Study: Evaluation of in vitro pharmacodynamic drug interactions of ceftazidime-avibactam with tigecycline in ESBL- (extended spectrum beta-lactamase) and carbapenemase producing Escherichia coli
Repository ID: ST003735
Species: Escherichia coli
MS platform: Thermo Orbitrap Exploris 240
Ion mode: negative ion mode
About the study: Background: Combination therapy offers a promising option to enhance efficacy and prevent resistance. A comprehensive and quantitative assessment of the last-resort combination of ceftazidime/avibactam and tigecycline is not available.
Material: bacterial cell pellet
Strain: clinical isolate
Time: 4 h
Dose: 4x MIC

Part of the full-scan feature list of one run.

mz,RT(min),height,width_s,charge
130.088,8.14,1.5e5,49,-
61.018,8.15,1.9e6,5,-
156.965,8.15,1.5e5,4,-
256.237,8.15,1.4e5,50,-
235.974,8.17,2.4e5,44,-
221.031,8.18,4.2e5,9,-
212.116,8.18,3.2e5,4,1
256.142,8.18,1.2e5,4,-
179.038,8.19,1.4e5,6,-
127.001,8.20,2.9e5,7,-
61.988,8.21,2.0e6,8,-
73.030,8.21,3.5e5,9,-
128.036,8.22,3.4e5,19,-
61.018,8.23,1.8e6,2,-
83.025,8.24,8.3e5,4,-
61.018,8.26,1.8e6,11,-
255.233,8.26,7.4e5,50,-
143.992,8.26,1.1e5,9,-
83.025,8.27,8.4e5,11,1
132.868,8.28,3.3e5,6,-
146.966,8.29,6.6e5,3,-
162.940,8.29,3.5e5,4,-
234.976,8.29,1.6e5,47,-
105.990,8.30,1.0e5,36,-
86.000,8.30,1.0e5,33,-
196.995,8.30,9.4e4,11,-
134.866,8.31,1.3e5,31,-
217.003,8.32,1.2e6,46,-
201.026,8.33,1.4e6,25,1
94.966,8.34,1.1e5,16,-
132.868,8.35,4.3e5,10,-
134.865,8.35,2.3e5,31,-
202.027,8.35,1.5e5,48,-
203.023,8.36,1.9e5,46,-
146.966,8.37,1.6e6,5,-
215.033,8.37,9.4e4,22,-
61.018,8.38,1.8e6,6,-
73.030,8.38,3.1e5,2,-
201.026,8.39,1.4e6,8,-
136.863,8.39,1.1e5,14,-
